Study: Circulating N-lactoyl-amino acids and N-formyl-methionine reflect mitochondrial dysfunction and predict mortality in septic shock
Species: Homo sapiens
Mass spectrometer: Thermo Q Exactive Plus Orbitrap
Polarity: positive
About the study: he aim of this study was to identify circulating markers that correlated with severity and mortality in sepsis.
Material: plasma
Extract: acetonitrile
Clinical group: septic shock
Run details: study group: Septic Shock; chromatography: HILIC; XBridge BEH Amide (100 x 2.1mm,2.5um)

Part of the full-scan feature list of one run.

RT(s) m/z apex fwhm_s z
169 85.028 1.9e5 14 -
169 184.108 1.8e5 15 -
170 528.095 6.8e5 30 -
170 347.217 6.3e5 8 1
170 309.121 6.2e5 24 1
170 212.103 4.7e5 11 -
170 138.091 4.4e5 12 -
170 199.108 3.2e5 17 -
170 563.305 2.5e5 14 1
170 408.086 2.4e5 27 -
170 388.125 1.7e5 22 -
170 404.191 1.5e5 19 -
170 377.145 1.5e5 29 -
170 513.338 1.4e5 24 -
170 215.139 1.4e5 11 -
170 331.104 1.3e5 24 -
172 198.062 1.6e6 11 1
172 140.082 1.5e6 12 1
172 196.094 1.2e6 9 1
172 329.218 4.3e5 26 -
172 248.168 2.6e5 12 -
172 782.279 2.6e5 14 1
172 734.224 2.6e5 12 1
172 167.074 2.5e5 9 -
172 687.194 2.1e5 9 1
172 125.071 2.1e5 28 -
172 316.177 2.0e5 11 -
172 238.107 1.9e5 38 -
172 407.190 1.8e5 8 -
172 248.095 1.8e5 19 -
172 234.085 1.8e5 7 -
172 756.206 1.7e5 15 1
172 192.050 1.4e5 25 -
172 254.139 1.3e5 21 -
173 137.032 1.2e6 9 -
173 305.111 3.6e5 20 1
173 184.016 2.7e5 13 -
173 324.095 2.6e5 20 -
173 306.044 2.6e5 21 -
174 281.030 2.7e5 11 -
174 414.300 2.4e5 33 1
174 556.147 1.9e5 21 -
174 252.123 1.6e5 20 -
174 185.071 1.2e5 20 -
175 174.055 6.9e5 17 1
175 232.064 6.7e5 18 1
175 214.144 6.3e5 17 1
175 196.061 6.2e5 22 -
175 259.048 5.8e5 15 1
175 432.311 4.2e5 32 1
175 534.165 2.8e5 20 -
175 243.098 2.5e5 13 -
175 472.303 1.7e5 17 1
175 182.129 1.7e5 13 -
175 529.098 1.7e5 30 -
175 454.186 1.6e5 26 -
175 303.170 1.5e5 30 -
175 311.089 1.4e5 25 -
176 121.028 2.1e6 24 1
176 260.059 1.6e6 21 1
176 202.086 1.1e6 24 1
176 302.114 1.0e6 21 1
176 166.123 6.9e5 8 1
176 551.192 5.4e5 28 1
176 450.321 5.1e5 32 1
176 216.069 4.9e5 22 -
176 303.083 4.6e5 17 1
176 284.062 4.3e5 21 -
176 184.061 3.9e5 19 -
176 154.123 3.6e5 18 -
176 107.049 3.5e5 26 -
176 142.123 3.4e5 18 -
176 162.055 2.9e5 21 -
176 164.038 2.4e5 43 -
176 308.185 2.1e5 21 -
176 175.108 1.8e5 12 -
176 270.077 1.6e5 14 -
176 356.137 1.3e5 13 -
176 200.071 1.3e5 24 -
176 197.090 1.3e5 13 -
176 273.171 1.2e5 25 -
177 362.123 4.6e5 20 -
177 202.144 4.0e5 17 -
177 160.097 3.7e5 12 -
177 318.134 3.4e5 12 -
177 188.128 1.8e5 15 -
177 100.039 1.6e5 12 -
177 772.235 1.6e5 8 1
177 236.126 1.4e5 11 -
177 184.097 1.3e5 18 -
177 319.137 1.3e5 13 -
179 166.072 6.1e5 12 -
179 168.081 1.8e5 19 -
179 197.084 1.8e5 11 -
179 179.074 1.7e5 18 -
180 259.165 1.1e6 14 1
180 86.060 7.0e5 11 -
180 281.113 5.6e5 18 1
180 137.071 3.1e5 25 -
180 202.047 2.5e5 13 -
180 794.217 1.8e5 9 1
180 246.152 1.3e5 14 -
181 344.182 7.3e5 20 1
181 185.092 3.6e5 12 -
181 166.050 2.4e5 18 -
181 152.059 1.7e5 12 -
181 245.027 1.2e5 13 -
181 240.071 1.2e5 17 -
182 112.051 9.7e5 12 -
182 321.060 6.3e5 11 1
182 308.085 5.9e5 12 1
182 281.147 5.3e5 14 1
182 575.244 3.4e5 11 1
182 202.180 3.2e5 8 -
182 303.095 3.0e5 15 -
182 565.201 2.6e5 9 1
182 587.182 2.5e5 8 -
182 208.097 2.4e5 15 -
182 136.062 2.3e5 11 -
182 167.056 2.1e5 9 -
182 836.899 2.0e5 12 -
182 162.058 2.0e5 22 -
182 229.118 1.9e5 13 -
182 224.092 1.9e5 14 -
182 568.199 1.7e5 8 -
182 584.258 1.7e5 21 1
182 174.076 1.6e5 9 -
182 380.191 1.6e5 24 -
182 324.059 1.5e5 12 -
182 296.105 1.4e5 13 -
182 207.105 1.4e5 21 -
182 182.081 1.3e5 20 -
183 310.086 1.0e6 24 -
183 341.157 7.1e5 11 1
183 84.044 2.9e5 32 -
183 582.195 1.7e5 11 -
183 100.112 1.6e5 85 -
183 199.001 1.6e5 26 -
185 304.154 1.6e6 22 1
185 267.074 1.5e6 21 1
185 261.145 1.2e6 9 1
185 181.061 1.0e6 9 1
185 283.128 1.0e6 19 1
185 130.050 6.5e5 18 -
185 110.035 4.9e5 9 -
185 561.228 4.6e5 7 1
185 246.080 3.5e5 11 -
185 235.129 2.8e5 9 -
185 129.066 2.7e5 21 -
185 280.075 2.2e5 11 -
185 218.048 2.2e5 11 -
185 183.088 1.8e5 9 -
185 174.998 1.8e5 12 -
185 240.123 1.8e5 9 -
185 344.243 1.3e5 14 -
185 442.186 1.2e5 12 -
186 315.203 1.1e6 7 1
186 295.106 1.0e6 7 -
186 122.081 6.5e5 21 -
186 319.114 6.3e5 11 1
186 269.150 6.0e5 16 -
186 583.255 4.7e5 20 -
186 535.274 4.6e5 7 1
186 127.062 4.0e5 8 -
186 549.289 3.9e5 8 1
186 291.131 3.6e5 13 -
186 224.029 3.2e5 20 -
186 243.109 3.0e5 8 -
186 155.082 2.5e5 11 -
186 157.097 2.4e5 12 -
186 335.067 1.8e5 20 -
186 190.107 1.8e5 14 -
186 147.076 1.6e5 16 -
186 219.080 1.6e5 8 -
186 441.124 1.4e5 5 -
186 128.071 1.2e5 13 -
187 261.094 6.4e5 8 -
187 149.071 5.5e5 6 -
187 126.066 2.8e5 11 -
187 429.186 1.9e5 5 -
187 480.208 1.2e5 8 -
188 175.002 6.6e5 6 -
188 295.066 4.6e5 4 -
188 415.170 4.4e5 6 -
188 273.084 4.3e5 5 -
188 228.032 3.8e5 7 -
188 454.254 3.3e5 5 -
188 398.078 2.1e5 7 -
188 148.076 1.9e5 5 -
189 396.162 1.2e6 6 -
189 257.113 1.2e6 9 -
189 138.043 4.0e5 5 -
189 472.269 3.8e5 6 -
189 110.060 3.2e5 11 -
189 138.055 2.6e5 6 -
189 400.163 2.2e5 13 -
189 313.133 1.9e5 13 -
189 267.009 1.5e5 9 -
189 152.107 1.5e5 25 -
189 247.144 1.4e5 8 -
189 314.115 1.2e5 7 -
190 332.243 1.2e6 13 -
190 384.224 6.7e5 5 -
190 360.274 6.5e5 12 1
190 358.150 3.7e5 6 -
190 121.032 3.5e5 6 -
190 265.159 3.5e5 4 -
190 402.285 2.8e5 13 -
190 274.201 2.5e5 8 -
190 765.333 1.9e5 5 -
190 337.089 1.8e5 9 -
190 352.212 1.7e5 6 -
190 194.118 1.5e5 78 -
190 251.102 1.3e5 9 -
192 172.119 1.1e6 15 -
192 318.094 4.1e5 8 -
192 158.118 3.6e5 6 -
192 305.099 3.1e5 10 -
192 150.004 2.0e5 5 -
192 372.224 1.7e5 6 -
193 176.071 4.2e5 10 -
193 463.115 4.2e5 9 -
193 590.197 2.1e5 6 -
194 117.048 4.1e5 5 -
194 243.116 3.6e5 6 -
194 226.082 2.4e5 14 -
195 370.172 6.6e5 13 -
195 450.148 2.1e5 10 -
195 333.246 2.0e5 10 -
196 152.022 1.0e6 10 -
196 86.071 7.0e5 14 -
196 99.043 6.3e5 12 -
196 302.196 4.7e5 12 -
196 213.134 4.6e5 10 -
196 306.170 2.4e5 10 -
196 493.125 1.8e5 8 -
197 113.405 1.2e6 13 -
197 155.093 5.7e5 7 -
197 284.185 4.9e5 13 -
197 112.050 4.6e5 12 -
197 371.167 3.3e5 8 -
198 569.218 1.8e6 27 1
198 339.141 8.4e5 12 -
198 569.259 5.0e5 6 -
198 229.004 3.9e5 10 -
198 301.151 2.8e5 8 -
198 71.048 2.4e5 10 -
198 86.070 2.1e5 14 -
200 114.733 2.0e6 13 3
200 113.404 1.8e6 12 -
200 114.077 1.2e6 9 -
200 279.131 1.1e6 7 -
200 307.065 4.9e5 9 -
200 225.270 4.0e5 8 -
200 102.066 2.5e5 16 -
201 415.197 9.3e5 7 -
201 168.113 5.1e5 10 -
201 95.060 2.5e5 7 -
202 425.189 1.7e6 7 -
202 358.208 1.5e6 8 1
202 457.205 1.1e6 12 1
202 374.203 5.0e5 8 -
202 382.208 4.3e5 9 -
202 114.043 4.1e5 3 -
203 171.080 3.3e5 25 -
203 81.045 1.6e5 14 -
203 170.092 1.6e5 6 -
204 96.044 5.5e5 7 -
204 302.117 4.4e5 8 -
204 816.882 3.1e5 6 -
204 80.948 2.8e5 17 -
204 348.111 1.5e5 5 -
204 224.092 1.3e5 8 -
204 278.069 1.3e5 8 -
204 203.110 1.2e5 5 -
205 180.088 1.9e6 8 -
205 272.186 1.2e6 9 1
205 269.074 7.1e5 7 -
205 133.050 4.9e5 7 -
205 328.212 4.8e5 13 -
205 720.851 3.6e5 8 -
205 220.137 2.8e5 8 -
205 315.203 2.0e5 6 -
207 91.054 4.7e5 5 -
207 157.061 4.0e5 8 -
207 97.028 3.1e5 9 -
207 142.086 2.8e5 8 -
207 703.824 2.2e5 6 -
208 160.133 1.0e6 8 -
208 229.082 9.8e5 7 1
208 100.112 6.4e5 5 -
208 240.123 5.2e5 7 -
208 211.071 4.5e5 7 -
208 114.128 4.1e5 9 -
208 280.075 4.0e5 10 -
208 201.087 3.9e5 7 -
208 156.077 3.4e5 9 -
208 155.081 2.9e5 8 -
208 251.103 2.6e5 8 -
208 258.147 2.6e5 7 -
208 196.097 2.0e5 10 -
208 128.071 2.0e5 7 -
208 135.055 2.0e5 6 -
208 83.085 1.9e5 8 -
208 219.080 1.9e5 6 -
208 580.178 1.8e5 10 -
208 550.205 1.5e5 7 -
208 128.107 1.5e5 10 -
208 337.142 1.5e5 14 -
208 365.193 1.4e5 6 -
208 158.092 1.3e5 8 -
208 195.138 1.3e5 12 -
208 251.139 1.2e5 5 -
208 222.097 1.2e5 7 -
209 139.050 1.8e6 8 -
209 265.158 1.6e6 8 1
209 240.071 1.5e6 14 1
209 269.149 1.2e6 8 1
209 486.248 8.9e5 8 1
209 270.090 8.2e5 8 -
209 334.092 7.4e5 14 -
209 301.133 7.2e5 6 -
209 159.051 6.0e5 8 -
209 122.081 5.0e5 16 -
209 447.052 4.4e5 15 -
209 124.087 4.0e5 74 -
209 111.055 4.0e5 9 -
209 122.024 3.7e5 8 -
209 224.128 3.5e5 10 -
209 205.034 3.5e5 15 -
209 130.065 2.9e5 8 -
209 361.274 2.3e5 9 -
209 195.040 2.1e5 13 -
209 111.081 1.9e5 6 -
209 218.139 1.8e5 9 -
209 165.076 1.8e5 7 -
209 137.071 1.7e5 12 -
209 289.040 1.5e5 12 -
209 176.092 1.5e5 9 -
209 250.038 1.4e5 9 -
209 104.071 1.4e5 15 -
209 316.114 1.4e5 7 -
209 177.055 1.3e5 5 -
209 140.034 1.3e5 5 -
209 122.060 1.3e5 7 -
209 239.139 1.3e5 7 -
209 222.112 1.2e5 5 -
210 149.071 8.9e5 9 -
210 228.032 6.8e5 8 -
210 206.102 6.0e5 10 -
210 88.076 3.4e5 55 -
210 92.057 3.2e5 5 -
210 232.027 2.8e5 10 -
210 330.166 2.0e5 8 -
210 164.057 1.7e5 7 -
210 164.092 1.7e5 13 -
210 299.117 1.5e5 10 -
210 259.093 1.4e5 5 -
211 472.196 1.4e6 10 1
211 133.032 6.6e5 3 -
211 171.088 2.7e5 9 -
211 207.059 2.2e5 14 -
211 270.079 2.1e5 14 -
211 360.129 1.9e5 10 -
211 181.044 1.9e5 10 -
211 188.092 1.9e5 8 -
211 337.274 1.8e5 8 -
211 168.088 1.4e5 5 -
211 563.222 1.4e5 10 -
211 98.071 1.3e5 13 -
211 168.033 1.2e5 10 -
212 174.113 9.9e5 13 -
212 603.293 7.4e5 6 1
212 621.303 4.5e5 6 1
212 711.229 2.9e5 6 -
212 638.329 1.8e5 9 -
212 502.207 1.7e5 16 -
212 409.160 1.7e5 10 -
212 115.021 1.6e5 5 -
212 193.122 1.3e5 13 -
214 126.066 1.8e6 6 -
214 133.032 8.6e5 6 -
214 150.113 5.5e5 7 -
214 285.027 4.1e5 7 -
214 583.255 3.0e5 7 1
214 102.128 3.0e5 7 -
214 182.052 2.3e5 7 -
214 103.021 1.8e5 7 -
214 75.055 1.6e5 16 -
214 282.617 1.3e5 8 -
214 90.055 1.3e5 10 -
215 295.122 9.9e5 5 -
215 154.072 9.7e5 9 -
215 298.114 9.3e5 9 -
215 579.292 6.4e5 5 -
215 485.268 5.5e5 6 -
215 271.165 5.3e5 12 -
215 156.102 5.2e5 12 -
215 597.304 4.6e5 5 -
215 207.049 4.2e5 8 -
